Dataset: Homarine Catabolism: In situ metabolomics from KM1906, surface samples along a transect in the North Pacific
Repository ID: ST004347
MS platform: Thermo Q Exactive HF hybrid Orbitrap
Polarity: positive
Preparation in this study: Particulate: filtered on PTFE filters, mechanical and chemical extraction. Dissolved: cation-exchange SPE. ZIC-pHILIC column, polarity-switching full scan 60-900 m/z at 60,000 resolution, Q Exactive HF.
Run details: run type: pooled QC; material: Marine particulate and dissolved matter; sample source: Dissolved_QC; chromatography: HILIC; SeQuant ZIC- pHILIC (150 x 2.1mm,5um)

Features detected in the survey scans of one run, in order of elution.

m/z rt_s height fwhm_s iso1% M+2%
418.153 552 2.7e4 19 - -
120.102 552 2.6e4 28 - -
168.066 552 2.2e4 27 - -
291.069 552 2.1e4 24 - -
120.096 552 3.1e4 20 - -
125.119 552 2.6e4 18 - -
234.134 552 2.6e4 52 - -
384.359 552 2.3e4 38 - -
178.123 552 2.3e4 121 - -
75.097 552 1.9e4 14 - -
373.095 553 4.8e4 22 - -
251.985 553 2.0e4 48 - -
116.127 554 1.7e4 45 - -
157.029 555 1.7e4 13 - -
66.035 556 2.1e4 79 - -
154.087 556 1.9e4 5 - -
167.107 556 1.9e4 89 - -
97.065 556 1.8e4 18 - -
152.071 557 8.7e4 21 - -
336.862 557 2.4e4 10 - -
227.262 557 2.0e4 19 - -
141.984 557 1.7e4 16 - -
230.175 557 1.7e4 9 - -
244.118 558 6.5e4 76 - -
680.481 558 2.1e4 41 - -
246.134 558 1.8e4 15 - -
227.201 558 1.8e4 18 - -
520.356 559 2.4e4 18 - -
284.295 559 2.2e4 71 - -
257.153 560 7.3e4 17 - -
148.035 560 5.4e4 35 - -
244.061 560 3.0e4 21 - -
205.993 560 2.6e4 26 - -
425.267 560 2.0e4 12 - -
356.280 560 2.0e4 25 - -
288.290 560 1.9e4 63 - -
196.081 560 1.8e4 11 - -
105.068 560 1.7e4 10 - -
226.108 561 3.8e4 60 - -
231.875 561 2.4e4 16 - -
182.081 561 2.1e4 14 - -
68.050 561 1.7e4 20 - -
181.122 561 1.7e4 13 - -
148.039 562 2.2e4 74 - -
124.040 562 2.2e4 25 - -
416.217 562 2.0e4 17 - -
256.821 563 3.4e4 21 - -
60.058 563 3.4e4 7 - -
184.061 563 2.0e4 35 - -
138.907 564 7.4e4 23 - -
194.045 564 3.0e4 16 - -
458.847 564 2.3e4 23 - -
230.065 564 2.0e4 7 - -
104.024 564 2.0e4 13 - -
200.859 564 1.7e4 24 - -
196.865 565 4.0e4 24 - -
409.950 565 2.4e4 22 - -
216.940 565 1.9e4 20 - -
179.064 565 1.8e4 15 - -
718.023 565 1.7e4 7 - -
174.994 565 1.7e4 22 - -
198.011 566 4.8e4 19 - -
351.992 566 4.3e4 26 - -
294.033 566 4.0e4 32 - -
183.161 566 3.8e4 79 - -
285.201 566 2.6e4 83 - -
115.051 566 2.5e4 23 - -
263.952 566 2.2e4 19 - -
313.176 566 1.8e4 17 - -
332.186 566 1.8e4 20 - -
218.212 566 1.7e4 11 - -
104.107 567 6.4e4 32 - -
214.943 567 2.4e4 21 - -
233.872 567 2.3e4 11 - -
123.972 567 1.8e4 11 - -
96.922 568 4.2e4 26 - -
121.975 568 4.0e4 22 - -
77.039 568 2.8e4 17 - -
130.050 568 1.7e4 21 - -
156.984 568 3.7e4 20 - -
143.082 569 5.7e4 33 - -
140.904 569 5.4e4 22 - -
147.077 569 2.6e4 19 - -
211.108 569 2.1e4 59 - -
312.230 570 1.7e4 20 - -
164.971 570 1.7e4 50 - -
349.995 571 5.4e4 23 - -
198.862 571 4.1e4 25 - -
241.004 571 2.0e4 26 - -
258.818 571 1.9e4 20 - -
219.941 571 1.8e4 17 - -
254.824 572 2.3e4 15 - -
407.953 572 2.2e4 23 - -
232.061 572 2.2e4 35 - -
173.916 572 1.9e4 19 - -
135.047 573 4.4e4 5 - -
166.087 573 2.9e4 16 - -
146.000 574 3.3e4 12 - -
133.061 574 1.8e4 20 - -
318.028 574 1.8e4 38 - -
354.052 575 6.6e4 132 - -
140.959 577 9.8e4 34 - -
198.918 577 1.7e4 25 - -
155.118 577 1.7e4 15 - -
276.895 579 3.6e4 15 - -
167.107 579 1.9e4 9 - -
145.061 580 2.8e4 17 - -
180.982 580 1.7e4 30 - -
151.062 581 5.2e4 19 - -
289.176 581 2.6e4 38 - -
188.128 581 2.2e4 86 - -
134.081 581 1.0e5 15 - -
336.862 581 2.4e4 11 - -
120.941 581 2.0e4 7 - -
166.065 582 1.9e4 18 - -
146.093 582 1.8e4 4 - -
157.029 582 1.7e4 32 - -
105.043 583 4.7e4 9 - -
354.099 584 9.7e4 4 - -
138.055 584 9.5e4 6 - -
382.131 584 7.4e4 5 - -
123.115 584 7.1e4 7 - -
145.097 584 6.3e4 6 - -
202.180 584 2.8e4 10 - -
129.103 584 2.7e4 8 - -
114.067 584 2.7e4 29 - -
127.087 584 2.7e4 46 - -
126.066 584 2.7e4 12 - -
153.091 584 2.7e4 12 - -
115.087 584 2.2e4 6 - -
157.170 584 2.1e4 80 - -
131.082 584 2.1e4 18 - -
128.082 584 2.0e4 14 - -
447.348 584 1.7e4 37 - -
60.058 585 4.9e4 31 - -
187.144 585 3.8e4 20 - -
77.039 585 3.7e4 15 - -
291.069 585 2.1e4 68 - -
92.071 585 2.0e4 41 - -
430.024 585 1.9e4 6 - -
128.071 585 1.9e4 28 - -
105.034 585 1.9e4 38 - -
275.143 585 1.7e4 6 - -
89.060 586 2.1e4 5 - -
289.249 586 1.9e4 42 - -
314.147 587 2.3e4 17 - -
296.918 587 2.1e4 21 - -
116.002 587 1.7e4 7 - -
342.107 588 2.2e4 10 - -
184.035 588 2.0e4 10 - -
126.053 589 5.5e4 38 - -
355.369 589 4.8e4 44 - -
256.059 589 3.0e4 47 - -
166.975 589 2.6e4 62 - -
96.033 589 2.4e4 28 - -
284.295 589 2.4e4 12 - -
438.830 589 2.3e4 15 - -
167.045 589 2.2e4 15 - -
344.076 589 1.9e4 16 - -
179.074 590 5.1e4 17 - -
402.885 590 2.4e4 23 - -
304.900 590 1.9e4 15 - -
87.064 590 1.9e4 29 - -
198.149 590 1.8e4 11 - -
252.025 590 1.7e4 11 - -
163.116 591 2.3e4 18 - -
360.181 591 2.1e4 160 - -
179.064 591 1.9e4 21 - -
175.108 591 1.7e4 10 - -
200.201 592 1.7e4 14 - -
136.047 593 4.1e4 13 - -
227.259 593 2.6e4 46 - -
152.128 593 2.2e4 22 - -
226.036 593 1.9e4 5 - -
213.160 593 3.3e4 149 - -
118.089 593 1.9e4 14 - -
96.056 594 6.2e4 17 - -
136.062 594 3.6e4 11 - -
253.029 594 3.4e4 16 - -
261.144 594 3.1e4 45 - -
536.166 594 2.8e4 23 - -
228.105 594 2.7e4 17 - -
141.955 594 2.1e4 19 - -
202.180 594 2.1e4 19 - -
63.027 594 1.9e4 10 - -
188.948 594 1.7e4 59 - -
314.886 594 1.7e4 10 - -
68.050 594 1.7e4 38 - -
96.045 595 6.8e4 17 - -
85.052 595 5.3e4 14 - -
137.057 595 3.6e4 8 - -
107.061 595 2.7e4 6 - -
141.074 595 2.5e4 15 - -
252.046 595 2.0e4 30 - -
153.077 595 2.0e4 53 - -
324.218 595 2.0e4 10 - -
73.040 595 1.9e4 6 - -
143.040 595 1.7e4 14 - -
357.880 595 1.7e4 22 - -
166.054 596 5.3e4 16 - -
